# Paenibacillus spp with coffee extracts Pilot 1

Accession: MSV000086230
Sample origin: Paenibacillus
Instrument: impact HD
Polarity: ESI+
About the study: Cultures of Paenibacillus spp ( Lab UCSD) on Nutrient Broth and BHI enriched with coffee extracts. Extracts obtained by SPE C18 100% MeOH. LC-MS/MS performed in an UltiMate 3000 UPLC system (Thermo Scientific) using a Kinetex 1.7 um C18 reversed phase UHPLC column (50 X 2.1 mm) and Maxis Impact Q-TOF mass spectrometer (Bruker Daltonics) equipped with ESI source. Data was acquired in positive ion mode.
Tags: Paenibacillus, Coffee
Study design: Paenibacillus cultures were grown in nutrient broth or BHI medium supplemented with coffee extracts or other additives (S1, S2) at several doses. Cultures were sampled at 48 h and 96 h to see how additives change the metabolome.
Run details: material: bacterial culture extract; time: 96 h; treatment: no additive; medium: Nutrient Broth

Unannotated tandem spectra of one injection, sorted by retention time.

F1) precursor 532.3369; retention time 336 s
532.337:100
496.325:42
496.826:25
363.160:7
497.327:7
307.094:3
419.230:3
495.317:2
131.038:2
497.830:2

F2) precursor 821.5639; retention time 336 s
821.564:100
818.532:4
819.036:3
799.521:3
819.535:2
519.263:1
800.524:1
520.253:1

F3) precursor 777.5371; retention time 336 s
777.537:100
774.505:1
775.008:1

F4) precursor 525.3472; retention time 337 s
525.347:100
524.322:2
524.821:1

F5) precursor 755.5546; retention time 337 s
157.093:100
752.502:74
752.994:61
99.043:33
115.040:30
753.506:26
363.162:14
117.055:14
753.991:13
519.255:11

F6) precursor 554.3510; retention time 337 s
554.350:100
525.346:22
525.848:13
526.350:5
228.963:3
517.332:2
117.019:1
517.833:1
513.801:1
117.057:1

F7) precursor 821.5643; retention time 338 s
821.563:100
799.517:7
819.035:4
818.525:3
519.257:3
800.524:3
819.541:2
818.019:1
820.033:1
777.542:1

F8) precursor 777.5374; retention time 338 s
777.537:100
774.508:1
735.491:1

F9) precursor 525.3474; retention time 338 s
525.347:100
524.322:2
524.825:1

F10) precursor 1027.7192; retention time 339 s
1027.719:100
1025.675:1
117.056:1

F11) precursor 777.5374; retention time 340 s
777.537:100
774.502:1

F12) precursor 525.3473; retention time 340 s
525.347:100
524.322:1
524.827:1

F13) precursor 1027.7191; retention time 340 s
1027.718:100
1025.678:1
117.056:1

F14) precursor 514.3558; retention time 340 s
117.057:100
389.244:69
175.107:56
447.284:41
331.193:39
505.332:32
186.969:31
313.182:28
371.232:27
487.322:25

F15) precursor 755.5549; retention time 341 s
752.495:100
752.995:73
157.093:49
753.497:43
751.967:27
99.043:25
753.995:16
115.041:15
722.463:12
117.056:11

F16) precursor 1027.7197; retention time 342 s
1027.718:100
1025.688:1

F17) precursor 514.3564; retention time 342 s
117.056:100
447.289:65
389.242:61
331.197:49
186.970:45
505.327:41
313.184:36
473.303:33
371.233:30
390.243:26

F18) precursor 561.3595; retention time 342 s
561.358:100
525.347:96
525.849:43
526.350:14
526.853:3
517.329:3
517.835:2
519.255:2
558.347:2
131.037:2

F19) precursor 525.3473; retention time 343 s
525.347:100
524.339:3
524.840:2

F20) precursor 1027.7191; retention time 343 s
1027.719:100
1025.696:4

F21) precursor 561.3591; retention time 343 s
561.358:100
525.347:66
525.849:33
526.351:13
526.853:3
558.354:2
559.354:2
517.333:2
519.257:2
524.339:2

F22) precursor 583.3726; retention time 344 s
583.373:100
554.370:4
554.871:3
519.258:3
581.372:1
547.362:1
117.019:1
555.374:1
525.346:1
429.243:1

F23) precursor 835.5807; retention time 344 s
835.580:100

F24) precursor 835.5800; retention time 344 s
835.580:100

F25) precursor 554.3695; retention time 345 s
554.369:100
525.347:2
228.962:1
525.849:1
526.351:1
524.335:1
552.679:1

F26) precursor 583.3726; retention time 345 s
583.372:100
554.370:13
554.870:7
519.254:5
555.374:2
581.377:1
117.020:1
525.341:1
581.869:1
558.354:1

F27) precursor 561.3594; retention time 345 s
561.358:100
525.346:40
525.847:24
526.352:9
559.362:7
524.339:5
558.351:3
519.258:3
558.014:3
558.687:3

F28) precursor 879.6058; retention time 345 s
879.606:100
857.570:1

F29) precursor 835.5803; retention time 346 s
835.580:100

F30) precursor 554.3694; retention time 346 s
554.369:100
553.343:3
553.843:1

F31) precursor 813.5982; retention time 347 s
157.093:100
99.042:27
115.041:23
215.142:11
117.056:9
158.097:9
810.519:8
175.105:8
782.013:7
781.505:6

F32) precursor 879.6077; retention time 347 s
879.607:100
857.564:4
858.562:2
877.571:1
876.571:1
519.260:1

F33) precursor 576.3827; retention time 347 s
576.383:100
565.357:10
565.864:5
573.351:5
572.849:4
573.853:2
519.259:2
566.368:1
546.852:1
574.367:1

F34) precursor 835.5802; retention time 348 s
835.580:100

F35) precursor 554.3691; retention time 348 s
554.369:100
553.344:1
553.847:1

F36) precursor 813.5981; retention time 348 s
157.093:100
99.043:47
115.041:26
810.561:14
158.096:14
215.141:14
175.106:12
117.056:10
773.508:8
811.026:6

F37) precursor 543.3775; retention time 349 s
117.056:100
175.106:59
389.244:44
233.154:41
228.962:37
447.289:35
505.331:30
502.829:29
429.277:25
502.325:24

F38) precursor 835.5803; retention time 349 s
835.580:100

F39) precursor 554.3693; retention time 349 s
554.369:100
553.349:1
553.855:1

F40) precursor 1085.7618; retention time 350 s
1085.761:100
1083.735:1

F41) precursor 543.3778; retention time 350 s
117.056:100
447.289:98
175.106:93
389.239:75
505.331:73
502.328:48
228.963:47
313.186:40
371.229:34
502.828:33

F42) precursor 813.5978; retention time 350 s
157.093:100
810.553:49
811.034:37
99.042:31
115.041:31
811.560:18
117.056:15
158.098:11
774.000:11
773.500:10

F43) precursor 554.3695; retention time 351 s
554.369:100
553.360:2
553.863:1

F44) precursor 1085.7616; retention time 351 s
1085.761:100
1083.747:1

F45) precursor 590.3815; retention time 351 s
590.381:100
554.369:94
554.871:48
555.371:17
546.355:3
555.872:3
546.857:2
588.388:2
553.360:2
519.255:2

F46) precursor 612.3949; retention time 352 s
612.394:100
583.391:4
554.369:2
583.890:2
228.965:2
554.868:2
584.393:2
568.363:2
117.020:1
610.404:1

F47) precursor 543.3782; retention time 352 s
502.328:100
502.825:94
389.241:92
175.105:63
117.056:60
505.328:59
447.285:53
228.964:36
331.198:33
157.094:33

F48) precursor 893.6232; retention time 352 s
893.623:100

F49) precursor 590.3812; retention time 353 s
590.381:100
554.369:65
554.871:35
555.372:14
588.383:6
555.871:3
553.360:3
546.352:2
553.864:2
131.039:2

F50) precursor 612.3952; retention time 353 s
612.394:100
583.393:8
583.894:6
228.964:2
554.368:2
575.375:1
584.394:1
610.394:1
117.020:1
610.892:1

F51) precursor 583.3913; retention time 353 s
583.391:100
554.369:6
554.871:2
546.352:1
555.371:1
117.056:1
553.363:1
553.864:1
546.862:1

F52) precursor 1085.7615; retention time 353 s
1085.762:100
1083.749:13
353.254:1
937.642:1
228.963:1

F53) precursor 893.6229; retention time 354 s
893.623:100

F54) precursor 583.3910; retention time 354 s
583.391:100
554.370:2
554.870:1

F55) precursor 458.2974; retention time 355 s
458.297:100
437.272:1
437.775:1

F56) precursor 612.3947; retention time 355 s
612.394:100
583.391:45
583.891:28
584.397:6
575.373:6
228.962:6
610.398:4
214.945:3
584.895:2
554.367:2

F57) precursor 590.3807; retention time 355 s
590.380:100
554.368:49
554.869:27
588.382:18
553.361:15
555.373:10
587.035:10
587.370:8
553.862:8
519.255:4

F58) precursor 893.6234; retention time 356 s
893.623:100

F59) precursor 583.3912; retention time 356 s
583.391:100
582.367:2
582.869:1

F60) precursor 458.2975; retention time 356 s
458.297:100
437.277:1
437.771:1
